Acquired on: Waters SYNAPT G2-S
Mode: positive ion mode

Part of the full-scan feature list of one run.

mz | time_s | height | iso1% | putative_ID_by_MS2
170.093 | 37 | 6.1e4 | - |
164.921 | 37 | 5.6e4 | - |
138.055 | 42 | 9.7e5 | - |
114.066 | 42 | 4.1e5 | - |
365.104 | 42 | 2.5e4 | - |
125.071 | 42 | 2.6e3 | - |
217.155 | 46 | 1.0e5 | - | C10H21N2O3+
144.102 | 46 | 1.6e4 | 8 |
156.077 | 46 | 7.4e3 | - |
124.087 | 46 | 5.3e3 | - |
110.060 | 46 | 4.6e3 | - |
187.057 | 46 | 4.0e3 | - |
152.070 | 46 | 3.4e3 | - |
110.071 | 46 | 3.4e3 | - |
123.055 | 46 | 3.2e3 | - |
153.066 | 51 | 2.7e4 | - |
136.039 | 51 | 5.1e3 | - |
252.972 | 51 | 4.3e3 | - |
150.077 | 51 | 4.2e3 | - |
226.069 | 51 | 3.6e3 | - |
144.066 | 51 | 2.9e3 | - |
158.118 | 51 | 2.9e3 | - |
126.055 | 51 | 2.8e3 | - |
122.025 | 51 | 2.7e3 | - |
215.016 | 54 | 8.8e4 | - |
367.149 | 54 | 2.9e4 | 20 |
236.998 | 54 | 1.7e4 | 8 |
142.086 | 54 | 1.1e4 | - |
393.982 | 54 | 7.8e3 | - |
137.046 | 54 | 7.7e3 | - |
152.032 | 54 | 6.6e3 | - |
130.050 | 54 | 5.8e3 | - |
124.076 | 54 | 4.8e3 | - |
389.130 | 54 | 3.9e3 | - |
247.107 | 54 | 3.6e3 | - |
269.073 | 54 | 3.3e3 | - |
226.118 | 54 | 3.1e3 | - |
167.056 | 59 | 8.7e4 | 8 |
166.072 | 59 | 6.1e4 | 8 |
201.956 | 59 | 1.0e4 | - |
110.035 | 59 | 9.9e3 | - |
149.046 | 59 | 4.3e3 | - |
153.041 | 59 | 4.3e3 | - |
290.159 | 63 | 1.6e4 | 14 |
262.128 | 63 | 1.1e4 | - |
220.119 | 63 | 9.3e3 | 15 |
325.052 | 63 | 9.1e3 | 14 |
235.119 | 63 | 7.9e3 | - |
136.076 | 63 | 7.7e3 | - |
184.058 | 63 | 6.3e3 | - |
248.149 | 63 | 5.9e3 | - |
182.081 | 63 | 5.9e3 | - |
165.055 | 63 | 4.8e3 | - |
127.039 | 63 | 4.6e3 | - |
119.049 | 63 | 4.4e3 | - |
123.044 | 63 | 4.4e3 | - |
180.051 | 63 | 4.2e3 | - |
180.101 | 63 | 3.7e3 | - |
202.119 | 63 | 3.3e3 | - |
184.108 | 63 | 3.0e3 | - |
215.139 | 63 | 2.8e3 | - |
147.044 | 63 | 2.7e3 | - |
149.021 | 63 | 2.6e3 | - |
122.096 | 66 | 1.7e4 | - |
160.108 | 66 | 1.5e4 | - |
344.058 | 66 | 1.4e4 | 17 |
284.020 | 66 | 7.7e3 | - |
262.038 | 66 | 6.7e3 | - |
216.032 | 66 | 6.6e3 | - |
367.062 | 66 | 6.2e3 | - |
116.107 | 66 | 5.5e3 | - |
306.001 | 66 | 4.5e3 | - |
303.071 | 66 | 3.7e3 | - |
240.084 | 66 | 3.6e3 | - |
204.064 | 66 | 3.6e3 | - |
222.074 | 66 | 3.2e3 | - |
218.048 | 66 | 2.9e3 | - |
185.103 | 66 | 2.8e3 | - |
212.054 | 66 | 2.8e3 | - |
194.080 | 66 | 2.7e3 | - |
241.154 | 71 | 2.3e4 | 14 |
247.129 | 71 | 9.6e3 | - |
118.086 | 71 | 6.1e3 | - |
300.107 | 71 | 6.0e3 | - |
268.970 | 71 | 4.9e3 | - |
112.051 | 71 | 3.3e3 | - |
198.074 | 71 | 2.9e3 | - |
218.081 | 74 | 9.6e3 | - | C12H12NO3+
199.107 | 74 | 5.0e3 | - |
185.067 | 74 | 4.6e3 | - |
245.160 | 74 | 4.0e3 | - |
379.084 | 74 | 3.8e3 | 18 |
231.083 | 74 | 3.8e3 | - |
357.104 | 74 | 3.3e3 | - |
181.097 | 74 | 2.8e3 | - |
326.086 | 79 | 7.9e3 | - |
129.055 | 79 | 6.5e3 | - |
341.047 | 79 | 6.1e3 | - |
181.049 | 79 | 5.6e3 | - |
143.034 | 79 | 3.1e3 | - |
156.138 | 79 | 2.9e3 | - |
136.931 | 79 | 2.8e3 | - |
169.133 | 79 | 2.6e3 | - |
174.124 | 82 | 7.0e4 | 8 |
136.039 | 82 | 2.6e4 | - |
276.144 | 82 | 1.7e4 | - |
125.023 | 82 | 7.2e3 | - |
175.048 | 82 | 6.7e3 | - |
186.997 | 82 | 2.6e3 | - |
153.066 | 87 | 1.9e5 | 7 |
173.078 | 87 | 3.6e4 | 5 |
120.081 | 87 | 2.8e4 | 9 |
343.063 | 87 | 2.4e4 | - |
256.118 | 87 | 1.2e4 | - |
187.058 | 87 | 3.5e3 | - |
365.044 | 87 | 3.4e3 | - |
167.032 | 87 | 3.2e3 | - |
251.136 | 87 | 2.9e3 | - |
166.050 | 91 | 2.1e4 | - |
182.067 | 91 | 2.1e4 | - |
203.081 | 91 | 2.0e4 | 13 |
260.149 | 91 | 1.9e4 | - |
218.138 | 91 | 1.2e4 | - |
184.060 | 91 | 1.0e4 | - |
168.063 | 91 | 8.4e3 | - |
239.100 | 91 | 6.9e3 | - |
148.039 | 91 | 6.7e3 | - |
130.065 | 91 | 6.6e3 | - |
157.076 | 91 | 4.9e3 | - |
158.060 | 91 | 4.1e3 | - |
139.003 | 91 | 3.7e3 | - |
145.049 | 91 | 3.1e3 | - |
154.050 | 94 | 6.6e4 | - |
311.073 | 94 | 7.4e3 | - |
262.164 | 99 | 2.5e4 | - |
150.091 | 99 | 1.1e4 | - |
167.056 | 102 | 1.4e5 | - | C6H7N4O2+
249.084 | 102 | 1.3e4 | - |
288.143 | 102 | 1.0e4 | - |
227.102 | 102 | 9.9e3 | - |
171.087 | 102 | 5.7e3 | - |
180.102 | 102 | 4.9e3 | - |
339.069 | 102 | 3.8e3 | - |
120.081 | 107 | 7.9e4 | - | C8H10N+
182.079 | 107 | 2.0e4 | - |
367.148 | 107 | 1.9e4 | - |
256.117 | 107 | 1.9e4 | - |
127.039 | 107 | 1.3e4 | - |
152.033 | 107 | 1.2e4 | - |
118.086 | 107 | 1.1e4 | - |
303.094 | 107 | 9.0e3 | - |
183.077 | 107 | 7.5e3 | - |
291.094 | 107 | 6.9e3 | - |
195.112 | 107 | 6.6e3 | - |
178.122 | 107 | 6.4e3 | - |
163.087 | 107 | 5.4e3 | - |
269.111 | 107 | 5.2e3 | - |
138.091 | 107 | 4.9e3 | - |
204.066 | 107 | 4.8e3 | - |
124.076 | 107 | 2.6e3 | - |
180.088 | 111 | 2.0e5 | - |
290.159 | 111 | 1.3e5 | 13 |
121.029 | 111 | 4.3e4 | - |
129.055 | 111 | 2.2e4 | - |
221.091 | 111 | 1.4e4 | - |
274.164 | 111 | 1.3e4 | - |
311.072 | 111 | 1.2e4 | - |
170.080 | 111 | 9.8e3 | - |
164.107 | 111 | 9.1e3 | - |
184.097 | 111 | 8.4e3 | - |
279.133 | 111 | 6.9e3 | - |
192.102 | 111 | 6.6e3 | - |
240.123 | 111 | 6.4e3 | - |
196.096 | 111 | 5.9e3 | - |
229.118 | 111 | 5.5e3 | - |
253.068 | 111 | 4.9e3 | - |
236.091 | 111 | 4.9e3 | - |
194.118 | 111 | 4.7e3 | - |
208.097 | 111 | 4.6e3 | - |
169.097 | 111 | 4.5e3 | - |
224.128 | 111 | 4.4e3 | - |
254.101 | 111 | 4.2e3 | - |
234.076 | 111 | 4.1e3 | - |
222.112 | 111 | 3.6e3 | - |
224.091 | 111 | 3.3e3 | - |
107.049 | 111 | 3.3e3 | - |
307.164 | 111 | 3.0e3 | - |
209.092 | 111 | 2.9e3 | - |
140.070 | 111 | 2.6e3 | - |
207.110 | 116 | 2.1e5 | - |
314.159 | 116 | 3.4e4 | - |
174.091 | 116 | 2.6e4 | - |
209.127 | 116 | 1.7e4 | - |
283.128 | 116 | 1.4e4 | - |
201.123 | 116 | 1.1e4 | - |
237.123 | 116 | 1.1e4 | - |
255.134 | 116 | 1.0e4 | - |
213.123 | 116 | 9.6e3 | - |
132.044 | 116 | 9.2e3 | - |
154.086 | 116 | 6.0e3 | - |
